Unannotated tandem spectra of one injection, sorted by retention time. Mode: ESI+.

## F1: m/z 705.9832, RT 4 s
large (>15%): 644.0116 645.0108 705.9861. small (<15%): 602.0256 685.9897.

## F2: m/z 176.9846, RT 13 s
large (>15%): 68.9820 70.9794 84.9592 86.9929 87.9934 88.9905 105.0040. small (<15%): 69.9832 88.9519 96.9892 97.9923 98.9865 106.0058 107.0002 114.9884 115.0232 119.0396 123.0140 125.0106 129.0254 133.0004 133.0346 158.9286.

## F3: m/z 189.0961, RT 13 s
large (>15%): 68.9823 84.9597 86.9928 105.0033. small (<15%): 69.9839 70.9806 83.0339 85.9630 86.9580 87.9938 88.9520 88.9907 96.9886 97.9901 99.0295 100.0278 101.0284 102.9709 106.0050 106.9998 110.0098 117.0402 118.0401 119.0357 123.0134 125.0124 127.0237 128.0210 129.0218 135.0493 137.0473 145.0357 146.0365 147.0489 163.0439 165.0616.

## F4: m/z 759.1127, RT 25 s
large (>15%): 121.0646 622.0309 623.0368. small (<15%): 122.0670 138.0909 139.0962 140.0681 540.0103 558.0139 624.0383 644.0130.

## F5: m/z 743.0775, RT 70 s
large (>15%): 122.0581 644.0091 645.0164. small (<15%): 210.0515 622.0364 643.9443.

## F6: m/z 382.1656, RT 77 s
large (>15%): 184.0281 202.0394 220.0491 283.0965. small (<15%): 84.9593 138.0233 156.0328 174.0435 185.0311 192.0578 203.0412 221.0535 255.1000 301.1106 331.2189.

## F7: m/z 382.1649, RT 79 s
large (>15%): 156.0338 184.0281 202.0386 220.0491 283.0967. small (<15%): 84.9594 102.9714 138.0240 174.0445 185.0319 192.0514 201.9966 203.0429 221.0509 255.1016 273.1114 284.1054 301.1085.

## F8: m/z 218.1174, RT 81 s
large (>15%): 122.0578 137.0601. small (<15%): 84.9595 100.0771 118.9443 128.0537 138.0231 146.0643 156.0101 156.0336 172.0041 174.0451 190.0152.

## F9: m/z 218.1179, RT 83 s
large (>15%): 122.0574 137.0592. small (<15%): 82.0655 84.9595 100.0755 128.0539 138.0238 140.0677 156.0098 156.0347 158.9728 172.0047 174.0214 174.0471 202.0408.

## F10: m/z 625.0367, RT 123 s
large (>15%): 622.0286 623.0316. small (<15%): 331.9550 393.9707 413.9792 415.9740 455.9888 475.9966 477.9899 540.0059 541.0098 558.0170.

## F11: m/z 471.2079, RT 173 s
large (>15%): 195.0775 223.0725. small (<15%): 72.0806 132.0659 149.0718 166.0496 167.0788 196.0835 213.0850 224.0766 229.1232 232.1490 294.1423 322.1379.

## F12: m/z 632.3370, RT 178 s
large (>15%): 632.3353. small (<15%): 85.0298 86.0947 158.0911 173.1272 175.1214 187.0717 258.1110 271.1738 309.1083 327.1159 358.2100 412.2200 430.2184 614.3259.

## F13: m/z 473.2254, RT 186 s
large (>15%): 195.0767 223.0716. small (<15%): 72.0814 116.0715 120.0458 122.0618 128.0716 133.0799 136.0760 149.0685 156.0799 157.1364 161.0699 166.0508 196.0798 212.1098 213.0901 215.1378 224.0744 225.0762 226.1062 232.0981 232.1481 241.0891 294.1464 295.1490 296.1462 312.1571 322.1379 323.1363.

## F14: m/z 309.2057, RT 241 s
large (>15%): 136.0766 138.0902 164.0703. small (<15%): 81.0687 91.0515 99.0797 107.0842 117.0682 122.0630 123.0809 124.0769 126.0894 131.0824 133.0979 137.0783 143.0799 147.1184 159.1224 166.0844 171.1178 187.0298 187.1145 219.1149 229.0407.

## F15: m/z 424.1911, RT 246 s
large (>15%): 124.0748 180.1024. small (<15%): 81.0720 120.0797 123.0806 125.0787 129.1025 133.0644 138.0927 149.1357 167.0881 181.1053 188.1117 209.0474 213.0506 218.0511 245.1290 249.0510 254.0764 303.1710 304.1738 341.1149 359.1255 377.1406 407.2042 421.2302 422.2377.

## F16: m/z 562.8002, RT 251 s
large (>15%): 215.1385 216.1403. small (<15%): 70.0644 72.0832 84.0441 86.0964 102.0548 120.0794 127.0515 136.0744 137.0615 155.0837 169.1331 172.0751 175.0726 180.1004 181.0650 183.1493 199.1809 211.1436 214.1170 217.0822 224.0658 259.1013 263.1327 314.1063 316.1477 325.1131 343.1248 350.1496 355.1628 360.1362 371.1143 384.1757 459.2187 561.2709.

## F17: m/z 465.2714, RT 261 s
large (>15%): 285.1596 343.1664 344.1730 345.1763. small (<15%): 84.0804 105.0686 110.0732 124.0847 150.0499 156.0768 170.0906 180.1034 197.1353 212.1275 225.1398 241.1277 271.1453 273.0984 281.1256 283.1411 284.1531 286.1676 368.1809 420.2883 463.2313 465.2701.

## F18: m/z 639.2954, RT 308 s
large (>15%): 180.1025 187.1445 217.1204 301.1554 303.1701 308.1131 329.1483 374.1282 398.2070 429.1654 430.1650 431.1795 498.2140 516.2249 639.2993. small (<15%): 206.0812 245.1321 273.1612 289.1563 302.1571 328.1430 330.1584 333.1237 371.1609 372.1110 373.1184 375.1312 390.1261 393.1638 401.1700 411.1582 413.1686 456.2118 496.1945 514.2047 613.2755.

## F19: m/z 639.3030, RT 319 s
large (>15%): 301.1560 302.1601 303.1368 329.1514 413.1709 429.1660 430.1681 431.1820 516.2354 639.3018. small (<15%): 124.0762 164.1068 180.1038 192.1031 209.1283 275.1414 288.1449 289.1548 328.1403 330.1537 352.1445 353.1522 355.1624 367.1556 371.1617 372.1619 383.1594 385.1797 401.1732 402.1831 414.1770 432.1850 433.1881 517.2369 604.2798 622.2867.

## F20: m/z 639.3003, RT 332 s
large (>15%): 301.1539 302.1584 431.1814. small (<15%): 164.0663 189.1016 271.1451 273.1577 289.1564 303.1665 396.1606 410.1714 413.1732 429.1718 432.1893 461.2599 464.1743 521.2847 621.2994.

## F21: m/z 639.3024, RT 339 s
large (>15%): 301.1556 302.1590 303.1347 329.1500 413.1699 429.1662 430.1663 431.1812 432.1846 516.2347 517.2388 639.3026. small (<15%): 124.0755 192.1042 209.1284 257.1257 288.1482 289.1557 304.1437 328.1390 330.1536 331.1652 353.1518 355.2664 367.1591 369.1806 371.1620 385.1773 395.1552 401.1701 402.1798 411.1554 414.1773 518.2410 622.2880 637.2835.

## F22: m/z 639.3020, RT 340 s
large (>15%): 301.1553 302.1592 329.1489 413.1687 429.1648 430.1690 431.1819 516.2349 517.2379 637.2899 639.3023. small (<15%): 124.0758 192.1031 209.1283 231.1114 257.1274 275.1407 288.1465 289.1548 301.1117 303.1350 317.1432 319.1270 321.1450 328.1478 330.1525 353.1407 355.1587 371.1554 383.1570 401.1745 402.1836 414.1790 432.1821 518.2476 579.2341.

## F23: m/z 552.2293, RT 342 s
large (>15%): 395.2259 396.2309 413.2374 414.2411 431.2499 493.1930 494.1980 511.2042 512.2101 529.2139 530.2190 547.2270. small (<15%): 135.1156 149.1339 161.1342 163.1490 175.1466 180.1049 215.1795 301.1512 319.1620 347.1276 349.0603 357.2806 397.2310 403.2281 432.2559 449.2580 450.2639 495.1992 513.2048 531.2194 548.2271 549.3676 550.3475 550.3871.

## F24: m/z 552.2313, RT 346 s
large (>15%): 180.1023 395.2259 396.2240 413.2366 414.2395 431.2459 493.1936 494.1972 511.2039 512.2064 529.2136 530.2119 547.2279. small (<15%): 119.0863 135.1150 149.1317 215.1800 255.2121 287.1386 303.1721 331.1598 365.1350 411.2237 412.1902 413.1903 417.1234 429.2328 432.2512 435.2907 445.0909 452.3849 453.3037 495.1930 513.2119 531.2167 549.3416.

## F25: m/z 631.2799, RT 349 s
large (>15%): 212.0164 258.0240 329.1180 347.1279 348.1320 365.1385 506.1977 508.2112 509.2186 631.2814. small (<15%): 180.1028 185.0074 197.0051 211.9808 259.0266 301.0283 303.1818 330.1211 341.1287 344.1168 347.0806 359.1275 366.1443 377.1353 383.1300 384.1314 401.1375 452.1947 453.1870 464.2192 507.2016 525.2024 607.3213 629.3955.

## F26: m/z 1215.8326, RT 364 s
large (>15%): 435.2494 436.2508 819.5095 820.5114 821.5168 822.5211 823.5175 825.5237 826.5282. small (<15%): 373.2690 413.2651 429.2374 437.2576 447.2436 465.2562 624.8696 625.3667 805.5211 820.3975 824.5113 827.5269 828.5176 837.5215 838.5176 839.5310 841.5178 1211.7933 1212.7858 1213.8091.

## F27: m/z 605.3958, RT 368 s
large (>15%): 325.2530 371.2590 400.2444 408.2421 408.7442 409.2474 409.7502 417.2477 417.7506 426.2528 426.7545 427.2179 427.2550 445.2271. small (<15%): 145.1010 147.1185 309.2553 326.2561 335.2359 353.2470 354.2523 355.2652 372.2619 373.2742 400.7443 410.2501 411.2480 418.2517 418.7544 427.7596 428.2217 429.2232 446.2271 447.2381 463.2410 464.2434.

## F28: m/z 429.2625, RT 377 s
large (>15%): 429.2607. small (<15%): 159.1187 395.2880 413.3024.

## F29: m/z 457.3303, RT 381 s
large (>15%): 415.2816 416.2871 433.2891 457.3321. small (<15%): 95.0872 107.0843 119.0851 149.1229 165.0890 357.2816 431.2472 434.2922 449.2569 455.3045.

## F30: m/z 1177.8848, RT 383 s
large (>15%): 357.2796 358.2829 375.2899. small (<15%): 339.2690 340.2725 359.2861 376.2933 393.3002 767.5823 768.5854 785.5927 786.5965 787.5997.

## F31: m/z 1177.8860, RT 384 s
large (>15%): 357.2797 358.2830 375.2897. small (<15%): 339.2691 340.2722 355.2640 359.2860 373.2747 376.2935 393.3002 767.5826 768.5850 785.5918 786.5961 787.6001.

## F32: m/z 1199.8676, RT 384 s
large (>15%): 413.2668 415.2824 416.2859 807.5737. small (<15%): 357.2798 414.2705 417.2890 433.2935 434.2970 608.4184 608.9213 805.5576 808.5782 809.5797.

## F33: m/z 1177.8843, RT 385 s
large (>15%): 357.2795 358.2831 375.2899. small (<15%): 339.2687 340.2727 355.2637 359.2862 373.2746 374.2781 376.2934 393.3004 767.5827 768.5860 783.5769 784.5811 785.5922 786.5954 787.5992.

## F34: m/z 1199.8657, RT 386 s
large (>15%): 413.2668 414.2702 415.2823 416.2859. small (<15%): 357.2791 417.2886 433.2930 434.2964 805.5571 806.5573 807.5740 808.5760 809.5813.

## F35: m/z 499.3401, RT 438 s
large (>15%): 397.2417 415.2520 433.2600 451.2729 499.3413. small (<15%): 398.2444 416.2580 434.2680 452.2747 453.2799 469.2795 497.3488.

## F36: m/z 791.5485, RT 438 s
large (>15%): 415.2503 433.2633 434.2661 451.2735 452.2768 791.5490. small (<15%): 301.1403 359.2953 397.2438 398.2469 399.3268 416.2479 435.2591 453.2828.

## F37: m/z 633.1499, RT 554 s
large (>15%): 633.1508. small (<15%): 73.0464 223.0625 224.0641 225.0450 227.0415 266.9987 267.9965 268.9760 283.0561 286.0088 287.0070 299.0613 300.0569 301.0639 355.0717 356.0715 357.0676 358.0692 359.0305 361.0225 372.1075 373.0964 374.0968 431.0817.

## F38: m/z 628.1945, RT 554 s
large (>15%): 223.0633 225.0467 267.0005 281.0497 285.0107 299.0643 341.0208 355.0703 356.0724 357.0686 359.0279 371.1027 429.0877. small (<15%): 73.0466 91.0558 137.0053 147.0649 149.0452 167.0565 207.0349 224.0608 227.0238 268.0005 268.9943 282.0548 283.0492 286.0121 287.0088 297.0842 300.0609 358.0674 360.0258 372.1034 373.0800 391.3036 430.0907.

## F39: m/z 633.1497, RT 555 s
large (>15%): 633.1497. small (<15%): 73.0465 207.0318 223.0593 225.0599 226.0632 227.0393 266.9973 268.9997 285.0027 287.0097 299.0645 300.0635 301.0605 355.0665 356.0756 357.0674 358.0679.

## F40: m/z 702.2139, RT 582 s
large (>15%): 223.0639 225.0443 281.0522 285.0118 299.0637 341.0183 355.0702 356.0700 359.0287 371.1041 429.0885. small (<15%): 73.0470 147.0685 149.0455 167.0536 207.0296 224.0654 226.0457 266.9996 268.0004 286.0118 287.0157 297.0822 300.0627 301.0633 342.0204 343.0128 357.0655 358.0675 360.0300 361.0264 372.1023 373.0933 430.0889 431.0901 445.1153.

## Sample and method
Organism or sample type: Acinonyx jubatus
MS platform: maXis
Study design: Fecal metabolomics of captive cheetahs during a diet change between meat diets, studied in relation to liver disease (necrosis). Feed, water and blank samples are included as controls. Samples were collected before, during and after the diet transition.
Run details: time: DAY 13; health: healthy; material: feces; treatment: diet change to new meat diet; method: C18 positive ESI maXis
Data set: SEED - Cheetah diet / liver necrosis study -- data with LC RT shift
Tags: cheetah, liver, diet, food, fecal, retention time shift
